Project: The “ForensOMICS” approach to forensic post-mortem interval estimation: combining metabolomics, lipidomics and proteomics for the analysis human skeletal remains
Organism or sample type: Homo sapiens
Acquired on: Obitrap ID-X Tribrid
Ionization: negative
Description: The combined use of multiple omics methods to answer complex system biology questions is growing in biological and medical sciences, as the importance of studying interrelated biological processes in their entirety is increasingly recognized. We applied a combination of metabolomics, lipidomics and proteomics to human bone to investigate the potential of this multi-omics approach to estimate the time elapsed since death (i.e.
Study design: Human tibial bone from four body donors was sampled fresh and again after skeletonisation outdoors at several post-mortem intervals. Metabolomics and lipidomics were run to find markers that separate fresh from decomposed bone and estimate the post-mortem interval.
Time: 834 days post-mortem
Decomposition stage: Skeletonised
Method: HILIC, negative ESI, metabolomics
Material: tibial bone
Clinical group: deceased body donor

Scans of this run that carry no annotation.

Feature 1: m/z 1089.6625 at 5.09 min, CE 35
**TALL, over 30%** 1043.657
**MEDIUM, 5 to 30%** 832.753, 771.410, 636.824, 590.360, 550.016, 491.420, 222.965, 171.082

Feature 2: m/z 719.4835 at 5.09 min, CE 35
**TALL, over 30%** 719.488, 255.232, 253.217
**MEDIUM, 5 to 30%** 708.287, 361.424, 343.330, 316.734, 262.757, 162.950, 85.095

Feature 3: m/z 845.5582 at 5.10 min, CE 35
**TALL, over 30%** 112.985
**MEDIUM, 5 to 30%** 845.558, 731.567, 597.118, 589.062, 503.986, 482.952, 158.974, 139.006
**SHORT, up to 5%** 171.927

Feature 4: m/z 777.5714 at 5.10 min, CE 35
**TALL, over 30%** 733.572
**MEDIUM, 5 to 30%** 743.564, 538.446, 508.437, 507.433, 490.427, 489.423
**SHORT, up to 5%** 731.563, 488.422, 116.071

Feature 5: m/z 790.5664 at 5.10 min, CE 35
**TALL, over 30%** 705.550
**MEDIUM, 5 to 30%** 744.568, 744.399, 701.313, 543.275, 510.424, 480.415, 462.404, 348.662, 310.309

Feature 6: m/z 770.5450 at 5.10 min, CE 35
**TALL, over 30%** 770.549, 732.570
**MEDIUM, 5 to 30%** 734.577, 706.492, 537.445, 507.434, 506.429, 489.423, 488.419, 406.351

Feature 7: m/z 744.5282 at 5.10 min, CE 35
**TALL, over 30%** 744.528, 706.554
**MEDIUM, 5 to 30%** 708.556, 685.471, 481.418, 480.413, 463.408, 427.208, 313.821, 116.071

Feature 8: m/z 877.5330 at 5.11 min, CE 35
**TALL, over 30%** 342.886, 158.975, 115.920, 100.933
**MEDIUM, 5 to 30%** 195.821, 173.012, 159.816, 148.091, 144.923, 91.077

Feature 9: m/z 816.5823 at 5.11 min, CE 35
**TALL, over 30%** 731.566, 488.420
**MEDIUM, 5 to 30%** 536.441, 506.431, 487.380, 217.197, 186.124, 116.071
**SHORT, up to 5%** 230.964, 168.113

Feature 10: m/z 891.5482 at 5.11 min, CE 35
**TALL, over 30%** 158.975, 115.920, 100.933
**MEDIUM, 5 to 30%** 99.925
**SHORT, up to 5%** 760.389, 558.982, 339.666, 266.915, 180.226, 116.927

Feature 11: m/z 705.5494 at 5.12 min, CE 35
**TALL, over 30%** 705.557, 574.868, 567.646, 521.386, 499.102, 480.414, 315.285, 314.835, 310.991, 262.887

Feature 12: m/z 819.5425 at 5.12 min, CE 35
**TALL, over 30%** 112.985
**MEDIUM, 5 to 30%** 734.575, 705.552, 535.240, 329.823, 300.770, 250.891, 192.058
**SHORT, up to 5%** 284.197, 146.149

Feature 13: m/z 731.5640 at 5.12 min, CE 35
**TALL, over 30%** 731.572, 685.438, 595.385, 553.340, 463.290, 462.286
**MEDIUM, 5 to 30%** 618.979, 602.131, 589.167, 448.275

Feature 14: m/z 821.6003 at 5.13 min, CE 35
**TALL, over 30%** 731.565
**MEDIUM, 5 to 30%** 806.865, 536.439, 506.430, 488.420, 147.183, 122.015, 112.985

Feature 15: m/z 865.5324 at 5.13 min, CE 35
**TALL, over 30%** 158.975, 115.920, 100.933
**SHORT, up to 5%** 864.014, 647.978, 610.898, 341.680, 257.105, 212.254, 99.925

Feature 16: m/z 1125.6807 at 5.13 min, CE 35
**TALL, over 30%** 1080.679, 1036.650
**MEDIUM, 5 to 30%** 812.806, 544.711, 290.239, 288.322, 213.995, 192.171, 169.221, 154.907

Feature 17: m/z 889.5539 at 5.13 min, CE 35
**TALL, over 30%** 547.590, 384.434, 156.980, 113.925, 98.938
**MEDIUM, 5 to 30%** 559.873, 505.453, 425.509, 388.186, 282.894

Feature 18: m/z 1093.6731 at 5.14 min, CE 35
**TALL, over 30%** 1057.692, 1013.666, 491.151, 400.215, 260.126, 247.930, 219.744
**MEDIUM, 5 to 30%** 156.801, 139.076, 136.916

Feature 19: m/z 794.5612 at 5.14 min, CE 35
**TALL, over 30%** 732.568, 705.550, 480.414
**MEDIUM, 5 to 30%** 510.427, 499.323, 467.085, 418.074, 381.258, 256.055, 242.780

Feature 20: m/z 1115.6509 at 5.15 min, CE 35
**TALL, over 30%** 1079.675
**MEDIUM, 5 to 30%** 1035.647, 851.907, 556.797, 550.264, 452.171, 280.322, 235.107, 168.119, 121.073

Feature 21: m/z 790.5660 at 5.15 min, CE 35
**TALL, over 30%** 705.550, 480.415, 462.404
**MEDIUM, 5 to 30%** 535.424, 510.426, 411.259, 259.303, 168.113, 116.071
**SHORT, up to 5%** 142.924

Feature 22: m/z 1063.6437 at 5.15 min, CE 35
**TALL, over 30%** 1015.046, 578.749, 471.396, 338.297, 182.069, 170.863, 130.007

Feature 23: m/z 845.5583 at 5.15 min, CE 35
**TALL, over 30%** 112.985
**MEDIUM, 5 to 30%** 639.945, 537.420, 532.006, 359.817, 335.807, 328.272, 182.020, 176.213, 133.051

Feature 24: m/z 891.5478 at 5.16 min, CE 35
**TALL, over 30%** 158.975, 115.920, 100.933
**SHORT, up to 5%** 815.504, 509.030, 233.055, 183.024, 137.856, 116.928, 99.925

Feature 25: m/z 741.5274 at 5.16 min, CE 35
**TALL, over 30%** 741.527, 705.550, 480.415, 462.404
**MEDIUM, 5 to 30%** 510.425, 411.259, 186.124, 168.113
**SHORT, up to 5%** 379.331, 310.310

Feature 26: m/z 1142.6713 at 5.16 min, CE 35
**TALL, over 30%** 1139.730, 626.369, 625.463, 436.339, 275.791, 156.161

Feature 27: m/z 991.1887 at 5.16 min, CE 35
**TALL, over 30%** 709.537, 253.042, 238.835, 195.830, 158.974, 150.914, 100.933

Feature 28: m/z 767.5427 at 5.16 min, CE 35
**TALL, over 30%** 767.542, 731.565, 506.430, 488.419
**MEDIUM, 5 to 30%** 536.440, 411.259, 186.123, 168.113
**SHORT, up to 5%** 298.248, 116.071

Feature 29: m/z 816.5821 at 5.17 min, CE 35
**TALL, over 30%** 731.565, 506.430
**MEDIUM, 5 to 30%** 536.441, 488.420, 168.113
**SHORT, up to 5%** 731.643, 554.055, 411.258, 186.123, 116.071

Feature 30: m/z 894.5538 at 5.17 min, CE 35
**TALL, over 30%** 774.929, 729.652, 633.089, 487.590, 468.046, 397.773, 336.988, 313.290, 115.920, 100.933

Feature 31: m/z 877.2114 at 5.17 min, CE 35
**TALL, over 30%** 755.138, 675.632, 239.059, 223.027, 165.040
**MEDIUM, 5 to 30%** 514.480, 286.880, 276.005, 224.029, 212.189

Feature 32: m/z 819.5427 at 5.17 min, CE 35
**TALL, over 30%** 112.985
**MEDIUM, 5 to 30%** 819.537, 729.780, 705.549, 658.405, 596.133, 261.306
**SHORT, up to 5%** 197.249, 104.922

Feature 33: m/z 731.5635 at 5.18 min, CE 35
**TALL, over 30%** 731.572, 685.440, 656.306, 595.389, 553.340, 506.434, 488.419, 463.288, 100.933
**MEDIUM, 5 to 30%** 647.964

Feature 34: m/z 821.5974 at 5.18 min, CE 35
**TALL, over 30%** 731.567, 506.430
**MEDIUM, 5 to 30%** 793.955, 775.591, 536.442, 499.920, 488.419, 397.746, 168.113, 112.985

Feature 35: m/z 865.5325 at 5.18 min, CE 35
**TALL, over 30%** 158.974, 115.920, 100.933
**SHORT, up to 5%** 542.067, 412.183, 399.349, 277.881, 248.723, 211.064, 124.878

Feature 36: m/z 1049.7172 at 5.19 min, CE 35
**TALL, over 30%** 1003.707, 959.687, 915.661, 495.243
**MEDIUM, 5 to 30%** 705.857, 451.230, 340.907, 243.739, 152.137, 149.006

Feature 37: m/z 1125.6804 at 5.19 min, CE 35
**TALL, over 30%** 1080.679
**MEDIUM, 5 to 30%** 1036.649, 440.940, 338.991, 215.082, 123.912

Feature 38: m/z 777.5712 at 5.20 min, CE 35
**TALL, over 30%** 731.565, 506.430, 488.419
**MEDIUM, 5 to 30%** 536.440, 411.258, 168.113
**SHORT, up to 5%** 405.346, 336.325, 186.123, 130.086

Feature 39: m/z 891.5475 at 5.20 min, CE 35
**TALL, over 30%** 158.975, 115.920, 100.933
**SHORT, up to 5%** 815.498, 741.567, 735.024, 463.943, 334.653, 197.830, 99.925

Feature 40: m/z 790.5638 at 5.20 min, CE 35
**TALL, over 30%** 705.550, 462.405
**MEDIUM, 5 to 30%** 785.442, 744.567, 510.427, 480.417, 379.331, 310.308, 288.799, 186.123

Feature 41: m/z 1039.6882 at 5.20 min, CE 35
**TALL, over 30%** 1003.722, 959.686, 915.662, 495.243
**MEDIUM, 5 to 30%** 956.882, 927.303, 762.987, 665.544, 631.075, 267.062

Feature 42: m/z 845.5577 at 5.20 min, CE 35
**TALL, over 30%** 112.985
**MEDIUM, 5 to 30%** 731.568, 139.006
**SHORT, up to 5%** 780.989, 780.098, 522.711, 506.431, 441.051, 320.314, 245.860

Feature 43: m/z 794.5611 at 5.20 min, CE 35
**TALL, over 30%** 794.562, 731.566
**MEDIUM, 5 to 30%** 531.204, 523.116, 506.429, 488.421, 457.883, 271.065, 255.060, 174.945

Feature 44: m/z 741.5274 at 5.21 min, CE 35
**TALL, over 30%** 741.526, 705.550, 480.414, 462.404
**MEDIUM, 5 to 30%** 510.425, 411.258
**SHORT, up to 5%** 310.309, 186.124, 168.113, 130.086

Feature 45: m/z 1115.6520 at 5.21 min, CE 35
**TALL, over 30%** 1079.674
**MEDIUM, 5 to 30%** 1035.645, 685.271, 536.248, 338.142, 324.232, 263.970, 185.922, 145.027, 139.994

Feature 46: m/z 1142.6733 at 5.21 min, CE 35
**TALL, over 30%** 1079.674, 780.899, 582.479, 512.430, 453.144, 293.733, 238.732, 185.833, 181.178
**MEDIUM, 5 to 30%** 172.986

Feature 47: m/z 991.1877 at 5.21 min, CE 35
**TALL, over 30%** 835.399, 353.967, 353.942, 322.296, 286.943, 282.770, 231.958, 148.011, 134.874, 100.933

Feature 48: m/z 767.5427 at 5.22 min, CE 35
**TALL, over 30%** 732.569
**MEDIUM, 5 to 30%** 537.443, 507.434, 506.430, 489.423, 488.420, 412.261, 411.259, 168.113
**SHORT, up to 5%** 130.086

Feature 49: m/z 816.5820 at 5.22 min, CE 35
**TALL, over 30%** 732.570
**MEDIUM, 5 to 30%** 646.612, 537.444, 507.432, 506.430, 489.424, 409.198, 400.672, 273.229, 168.113

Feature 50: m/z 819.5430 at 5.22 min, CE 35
**TALL, over 30%** 112.985
**MEDIUM, 5 to 30%** 788.091, 763.261, 734.569, 567.800, 507.560, 340.790, 275.138, 130.111, 102.856

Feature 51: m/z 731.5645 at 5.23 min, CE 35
**TALL, over 30%** 731.574, 685.438, 595.388, 592.227, 553.340, 506.434, 488.424, 463.290, 158.975, 100.933

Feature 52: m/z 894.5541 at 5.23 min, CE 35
**TALL, over 30%** 785.236, 427.162, 369.362, 333.209, 301.888, 182.846, 158.974, 123.029, 101.933, 100.933

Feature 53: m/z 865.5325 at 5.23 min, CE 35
**TALL, over 30%** 158.974, 115.920, 100.933
**MEDIUM, 5 to 30%** 759.672, 650.317, 574.194, 452.209, 415.097, 384.846, 189.890

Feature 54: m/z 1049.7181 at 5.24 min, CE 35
**TALL, over 30%** 1003.712, 959.686, 915.661, 495.244
**MEDIUM, 5 to 30%** 959.950, 897.648, 758.114, 468.258, 451.229, 298.150

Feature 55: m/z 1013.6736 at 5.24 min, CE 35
**TALL, over 30%** 977.699, 933.669, 889.642, 495.243
**MEDIUM, 5 to 30%** 830.612, 501.872, 451.227, 446.513, 99.929

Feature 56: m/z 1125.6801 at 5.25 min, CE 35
**TALL, over 30%** 1080.680
**MEDIUM, 5 to 30%** 922.080, 571.817, 494.264, 441.448, 284.129, 243.931, 231.239, 220.875, 113.097

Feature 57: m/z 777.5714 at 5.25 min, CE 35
**TALL, over 30%** 731.565, 506.430, 488.419
**MEDIUM, 5 to 30%** 536.440, 411.258, 168.113
**SHORT, up to 5%** 405.346, 336.325, 186.123, 130.086

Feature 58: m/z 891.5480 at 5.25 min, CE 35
**TALL, over 30%** 158.975, 115.920, 100.933
**SHORT, up to 5%** 855.630, 815.491, 394.276, 311.073, 246.810, 116.928, 99.925

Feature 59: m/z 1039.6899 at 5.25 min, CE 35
**TALL, over 30%** 1003.711, 959.686, 915.661, 495.243
**MEDIUM, 5 to 30%** 782.843, 768.141, 580.354, 461.174, 292.961, 179.148

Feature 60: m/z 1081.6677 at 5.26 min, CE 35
**TALL, over 30%** 1045.690
**MEDIUM, 5 to 30%** 1001.670, 913.096, 780.184, 571.474, 550.266, 539.626, 513.878, 418.086, 398.684
